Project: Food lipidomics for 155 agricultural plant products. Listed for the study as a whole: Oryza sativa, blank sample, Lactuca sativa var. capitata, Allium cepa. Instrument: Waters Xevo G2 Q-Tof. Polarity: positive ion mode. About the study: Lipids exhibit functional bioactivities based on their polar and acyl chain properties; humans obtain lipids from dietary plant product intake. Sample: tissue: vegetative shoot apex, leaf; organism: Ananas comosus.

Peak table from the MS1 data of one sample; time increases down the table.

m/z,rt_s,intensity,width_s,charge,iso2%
149.931,574,1.1e3,6,-,-
931.856,574,8.2e2,3,-,-
207.156,574,4.4e2,2,-,-
956.870,574,6.7e2,1,-,-
1352.278,574,4.8e2,3,-,-
428.380,574,4.2e2,3,-,-
1425.377,575,9.0e2,2,-,-
784.559,575,6.5e2,2,-,-
301.218,575,5.7e2,2,-,-
188.952,575,4.6e2,1,-,-
1009.892,575,3.9e2,2,-,-
111.093,576,7.9e2,11,-,-
716.523,576,5.4e2,3,-,-
1428.364,576,5.1e2,2,-,-
1425.435,576,4.1e2,2,-,-
825.770,576,4.0e2,3,-,-
171.149,576,5.6e2,5,-,-
386.396,576,9.6e2,5,-,-
190.960,576,8.8e2,5,-,-
409.380,576,4.3e2,5,-,-
784.576,576,3.6e2,2,-,-
785.536,576,5.8e2,1,-,-
692.502,576,4.6e2,1,-,-
958.859,577,5.1e2,2,-,-
766.737,577,8.6e2,2,-,-
885.564,577,3.5e2,4,-,-
664.695,577,9.6e2,3,1,-
934.916,577,5.5e2,4,-,-
697.671,577,5.3e2,2,-,-
858.738,577,5.1e2,2,-,-
169.137,577,4.7e2,2,-,-
183.154,577,4.5e2,2,-,-
1307.104,577,3.6e2,3,-,-
957.868,577,1.4e3,6,1,-
1219.117,577,4.1e2,2,-,-
919.847,578,6.1e2,3,-,-
391.264,578,4.8e2,3,-,-
1365.416,578,4.0e2,1,-,-
188.952,578,4.0e2,2,-,-
696.666,578,1.5e3,5,-,-
147.927,578,1.1e3,2,-,-
183.149,578,6.7e2,3,-,-
1268.087,578,6.0e2,2,-,-
705.568,578,5.6e2,1,-,-
956.865,578,1.8e3,6,-,-
873.579,578,8.9e2,3,-,-
149.933,578,1.1e3,5,-,-
1271.043,578,8.7e2,2,-,-
419.310,578,5.5e2,2,-,-
738.702,578,5.3e2,2,-,-
383.376,578,4.9e2,2,-,-
997.895,578,4.7e2,2,-,-
167.038,578,3.5e2,5,-,-
1307.123,579,8.9e2,3,1,-
718.539,579,6.9e2,2,-,-
664.707,579,4.7e2,2,-,-
125.109,579,6.3e2,3,-,-
1268.105,579,5.7e2,3,-,-
1270.036,579,4.3e2,4,-,-
920.856,579,4.3e2,3,-,-
151.122,579,3.8e2,4,-,-
766.752,579,8.3e2,3,-,-
170.130,580,1.2e3,7,-,-
764.795,580,4.3e2,1,-,-
688.688,580,6.6e2,4,-,-
171.146,580,6.6e2,4,-,-
411.396,580,5.3e2,1,-,-
833.794,580,5.3e2,2,-,-
918.844,581,1.3e3,4,-,-
409.375,581,7.5e2,2,-,-
766.729,581,5.5e2,3,-,-
427.382,581,5.5e2,3,-,-
688.703,581,5.1e2,3,-,-
139.119,581,5.0e2,2,-,-
716.519,581,4.4e2,9,-,-
909.644,581,7.9e2,1,-,-
859.792,581,4.8e2,2,-,-
747.757,581,4.4e2,2,-,-
392.285,581,7.0e2,1,-,-
859.820,581,5.2e2,2,1,-
740.720,581,4.9e2,6,-,-
1306.113,581,4.8e2,3,-,-
886.811,581,4.4e2,3,-,-
338.335,581,4.0e2,3,-,-
806.753,581,3.6e2,1,-,-
871.586,582,1.5e3,5,-,-
766.740,582,7.8e2,5,-,-
832.804,582,5.1e2,5,1,-
536.441,582,4.3e2,2,-,-
169.134,582,9.3e2,10,-,-
820.790,582,7.1e2,3,-,-
1021.875,582,6.3e2,3,-,-
1008.913,582,4.4e2,8,-,-
690.528,582,3.6e2,5,-,-
149.024,582,1.1e3,8,-,-
383.368,582,7.8e2,3,-,-
183.142,582,7.4e2,2,-,-
885.817,582,6.3e2,2,1,-
846.797,582,6.1e2,2,-,-
714.505,582,5.9e2,5,-,-
944.866,582,5.4e2,5,1,-
820.754,582,5.3e2,2,-,-
139.122,582,3.9e2,9,-,-
397.381,583,4.5e2,3,-,-
965.828,583,5.1e2,2,-,-
301.217,583,4.9e2,5,-,-
714.514,583,4.4e2,9,-,-
777.815,583,4.4e2,4,-,-
845.794,584,1.5e3,6,-,-
936.848,584,1.5e3,5,-,-
922.835,584,1.5e3,4,-,-
1020.887,584,5.5e2,6,-,-
614.577,584,5.4e2,4,1,-
1134.063,584,4.1e2,5,-,-
167.035,584,3.6e2,3,-,-
998.703,584,2.1e3,7,-,-
881.839,584,1.0e3,4,-,-
978.859,584,9.1e2,4,-,-
944.852,584,7.8e2,4,1,-
613.581,584,5.2e2,4,-,-
914.787,585,7.9e2,7,-,-
937.846,586,1.1e3,6,-,-
923.839,586,1.0e3,7,-,-
1133.099,586,7.0e2,5,-,-
923.793,586,4.2e2,6,-,-
923.823,587,1.1e3,4,-,-
948.865,587,9.8e2,4,-,-
952.879,587,8.0e2,4,-,-
979.870,587,7.5e2,4,1,-
881.826,587,5.4e2,5,-,-
630.592,587,4.6e2,5,-,-
392.294,587,4.4e2,5,-,-
156.137,587,3.6e2,4,-,-
1133.078,587,3.6e2,5,-,-
1024.890,587,7.3e2,6,-,-
845.810,587,5.0e2,4,-,-
118.086,587,4.4e2,3,-,-
169.132,588,8.7e2,3,-,-
613.571,588,7.9e2,3,-,-
427.374,588,6.1e2,7,-,-
690.495,588,4.3e2,4,-,-
768.754,588,4.0e2,5,-,-
984.881,588,8.2e2,6,1,-
1352.314,588,5.8e2,4,-,-
988.844,588,5.6e2,3,-,-
965.843,588,5.0e2,3,-,-
1024.922,589,7.4e2,6,-,-
423.398,589,7.4e2,4,-,-
279.160,589,5.9e2,5,-,-
912.825,589,5.1e2,3,-,-
128.108,589,4.1e2,11,-,-
114.092,589,4.8e2,4,-,-
188.959,590,9.6e2,5,-,-
125.106,590,5.2e2,8,-,-
911.813,590,6.7e2,1,-,-
427.382,590,6.1e2,2,-,-
129.104,590,5.2e2,8,-,-
1020.863,590,4.6e2,5,-,-
691.508,590,4.4e2,2,-,-
183.145,590,4.3e2,3,-,-
167.036,590,3.6e2,4,-,-
1282.252,591,1.6e3,3,-,-
872.563,591,8.3e2,2,1,-
423.404,591,7.7e2,5,-,-
933.879,591,7.3e2,2,-,-
386.390,591,6.3e2,3,-,-
1351.275,591,4.7e2,2,1,64
1311.277,591,4.2e2,3,-,-
128.105,591,4.0e2,4,-,-
398.380,591,1.2e3,2,-,-
1284.261,591,9.9e2,1,-,-
1337.275,591,5.7e2,3,-,-
873.588,591,4.2e2,2,-,-
1313.286,591,3.9e2,2,-,-
699.665,591,3.8e2,2,-,-
190.958,592,7.4e2,13,-,-
1039.994,592,6.6e2,4,-,-
183.149,592,5.9e2,7,-,-
692.511,592,4.8e2,2,-,-
697.477,592,4.5e2,3,-,-
896.848,592,4.1e2,2,-,-
971.883,592,1.5e3,5,1,29
1300.274,592,8.2e2,3,1,-
1312.263,592,5.4e2,3,-,-
934.882,592,4.8e2,2,-,-
1500.382,592,4.7e2,1,-,-
1012.988,592,4.4e2,5,-,-
392.286,592,4.9e2,2,-,-
151.125,592,3.7e2,3,-,-
1284.243,593,1.2e3,3,-,-
386.385,593,8.3e2,5,-,-
972.880,593,6.5e2,3,-,-
1502.394,593,5.6e2,2,-,-
338.345,593,5.5e2,2,-,-
658.648,593,1.4e3,3,1,-
697.668,593,1.0e3,2,-,-
896.827,593,5.8e2,1,-,-
1294.237,593,4.9e2,3,-,-
301.292,593,4.6e2,5,-,-
1338.282,593,4.2e2,3,1,-
409.386,593,3.9e2,3,-,-
974.898,593,3.9e2,1,-,-
696.664,593,1.4e3,5,-,-
1311.249,593,6.9e2,1,-,-
684.665,593,4.2e2,2,-,-
699.692,593,3.7e2,2,-,-
970.881,593,1.7e3,6,-,-
933.872,593,1.6e3,3,-,-
170.129,593,1.1e3,2,-,-
1038.993,593,6.0e2,7,-,-
873.576,593,6.0e2,3,-,-
780.749,593,4.7e2,2,-,-
934.861,594,7.6e2,3,-,-
690.502,594,5.1e2,2,-,-
899.816,594,4.5e2,2,-,-
714.502,594,4.4e2,7,-,-
128.109,594,4.1e2,2,-,-
1503.402,594,3.7e2,3,-,-
1299.270,594,9.4e2,5,-,-
910.844,594,8.1e2,2,-,-
758.569,594,4.1e2,3,-,-
1338.318,594,3.7e2,3,-,-
400.413,594,8.2e2,1,-,-
894.841,594,5.3e2,2,-,-
1284.254,594,1.2e3,3,1,-
1500.417,594,1.2e3,2,-,-
167.033,594,5.6e2,4,-,-
391.284,595,2.1e3,31,-,-
932.866,595,1.9e3,8,-,-
151.122,595,1.2e3,2,-,-
169.135,595,8.8e2,3,-,-
1500.392,595,7.1e2,2,-,-
951.869,595,5.3e2,1,-,-
1300.311,595,4.1e2,3,-,-
190.960,595,7.2e2,4,-,-
700.686,595,5.7e2,4,-,-
419.312,595,3.5e2,3,-,-
149.932,595,1.1e3,11,-,-
934.883,595,6.1e2,4,-,-
1498.391,595,4.3e2,3,-,-
866.885,595,3.9e2,2,-,-
846.803,595,3.6e2,4,-,-
1499.412,595,9.6e2,2,-,-
188.958,595,7.1e2,3,-,-
718.527,595,7.0e2,2,-,-
1501.435,596,9.4e2,3,1,-
670.649,596,4.2e2,2,-,-
806.773,596,5.8e2,2,-,-
1039.995,596,4.4e2,5,-,-
397.376,596,2.1e3,1,-,-
900.850,596,7.6e2,2,-,-
1504.415,596,4.2e2,3,-,-
960.881,596,4.1e2,1,-,-
958.847,596,3.7e2,3,-,-
690.498,596,5.1e2,1,-,-
836.840,596,5.0e2,2,1,-
947.668,596,4.4e2,3,-,-
171.154,596,3.6e2,4,-,-
820.820,597,5.6e2,5,-,-
873.593,597,4.0e2,2,-,-
1499.424,597,8.6e2,2,-,-
1502.409,597,7.7e2,5,1,-
716.528,597,6.1e2,5,-,-
910.861,597,4.2e2,2,-,-
872.578,597,1.4e3,3,-,-
899.838,597,1.3e3,6,-,-
866.845,597,8.6e2,3,1,-
658.647,597,4.8e2,2,-,-
901.847,597,4.2e2,3,-,-
1038.985,597,3.8e2,3,-,-
1008.902,597,3.6e2,1,-,-
853.777,597,3.6e2,4,-,-
933.886,598,1.2e3,3,-,-
392.284,598,4.3e2,5,-,-
1000.908,598,3.9e2,3,-,-
188.949,598,4.7e2,2,-,-
392.294,598,5.0e2,3,-,-
949.681,598,4.8e2,4,-,-
898.824,598,1.1e3,4,-,-
819.791,598,7.5e2,2,-,-
947.688,598,4.6e2,3,-,-
852.775,598,4.0e2,3,-,-
780.759,598,3.8e2,5,-,-
958.885,599,1.5e3,4,-,-
1031.955,599,4.3e2,2,-,-
899.861,599,5.3e2,3,-,-
895.844,599,5.3e2,3,-,-
885.823,599,1.3e3,2,1,-
836.854,599,5.4e2,2,1,-
885.562,599,4.5e2,1,-,-
900.838,599,8.8e2,3,-,-
819.810,599,5.9e2,2,-,-
959.889,600,1.2e3,4,-,-
894.848,600,7.3e2,4,-,-
427.377,600,7.3e2,4,-,-
139.121,600,6.3e2,3,-,-
171.149,600,6.2e2,4,-,-
872.581,600,8.6e2,1,-,-
691.500,600,6.9e2,1,-,-
1440.432,600,4.3e2,1,-,-
301.214,600,3.6e2,2,-,-
409.384,600,6.2e2,1,-,-
884.821,600,2.1e3,5,-,-
926.864,600,4.1e2,1,-,-
170.129,601,1.7e3,8,-,-
872.565,601,1.2e3,3,-,-
139.124,601,6.2e2,6,-,-
125.108,601,6.1e2,8,-,-
857.742,601,5.6e2,5,-,-
691.700,601,5.4e2,2,-,-
960.892,602,4.6e2,2,-,-
836.819,602,4.3e2,4,-,-
996.896,602,2.0e3,5,1,28
885.816,602,9.0e2,2,-,-
114.090,602,5.2e2,4,-,-
920.865,602,4.4e2,8,-,-
1037.944,602,4.3e2,5,1,-
169.133,602,9.9e2,6,-,-
690.713,602,8.3e2,5,-,-
207.158,602,5.1e2,6,-,-
279.159,602,3.5e2,5,-,-
780.765,603,8.5e2,2,-,-
188.958,603,1.4e3,6,-,-
690.695,603,8.7e2,4,-,-
167.034,603,5.1e2,12,-,-
1037.909,604,5.3e2,4,-,-
940.894,604,4.0e2,4,-,-
1026.910,605,1.7e3,6,-,-
613.582,605,1.6e3,5,-,-
980.889,605,1.2e3,8,1,-
614.575,605,1.2e3,4,1,-
613.558,605,8.1e2,5,-,-
1061.011,605,4.6e2,9,1,-
183.147,605,4.0e2,10,-,-
926.868,605,3.7e2,8,-,-
938.868,606,2.0e3,7,1,28
169.131,606,1.1e3,7,-,-
1296.146,606,8.7e2,5,-,-
966.873,606,7.7e2,7,-,-
672.667,606,6.8e2,6,-,-
1298.081,606,6.3e2,3,1,-
924.870,606,6.1e2,7,-,-
1335.166,606,5.3e2,3,-,-
142.123,606,4.6e2,4,-,-
1310.286,606,9.1e2,7,1,62
914.831,606,8.3e2,3,-,-
932.773,606,7.0e2,4,1,-
188.961,606,6.2e2,4,-,-
931.759,606,4.3e2,9,-,-
1027.929,607,9.2e2,7,1,-
399.392,607,8.0e2,9,-,-
967.864,607,4.4e2,5,-,-
400.392,607,3.8e2,8,-,-
399.398,608,1.1e3,5,1,-
911.718,608,1.1e3,5,-,-
924.828,608,8.6e2,5,-,-
1027.945,608,6.3e2,7,-,-
990.870,608,5.3e2,5,-,-
631.605,608,5.2e2,7,-,-
1060.001,608,1.3e3,6,-,-
982.909,608,4.3e2,6,-,-
149.130,609,6.1e2,3,-,-
1351.275,609,4.1e2,3,-,-
716.526,609,4.6e2,9,1,87
981.905,609,4.3e2,5,-,-
129.107,609,4.2e2,6,-,-
946.875,610,9.3e2,6,1,-
884.817,610,5.3e2,6,-,-
409.383,610,3.9e2,3,-,-
1148.890,610,3.6e2,4,-,-
795.770,610,7.6e2,3,-,-
129.103,610,7.5e2,3,-,-
183.149,610,4.6e2,3,-,-
171.149,610,4.0e2,2,-,-
795.779,611,8.5e2,6,-,-
916.780,611,6.9e2,2,-,-
860.846,611,6.8e2,5,-,-
125.108,611,6.6e2,5,-,-
857.756,611,4.4e2,5,-,-
169.136,611,4.9e2,3,-,-
873.579,612,6.5e2,2,-,-
760.573,612,4.2e2,2,-,-
1162.104,612,3.8e2,3,-,-
846.801,612,2.1e3,2,1,31
951.842,612,9.4e2,2,-,-
1026.923,612,5.1e2,2,-,-
1167.335,612,4.3e2,2,-,-
1059.023,612,6.4e2,2,-,-
861.838,612,5.9e2,6,-,-
974.924,612,5.2e2,2,-,-
1000.704,613,5.1e2,2,-,-
887.840,613,5.0e2,2,-,-
279.160,613,4.7e2,5,-,-
947.907,613,4.4e2,2,-,-
908.866,613,1.5e3,4,-,-
392.288,613,5.3e2,10,-,-
199.173,613,4.0e2,6,-,-
872.576,613,1.4e3,7,-,-
846.817,613,1.2e3,2,-,-
169.133,613,1.1e3,27,-,-
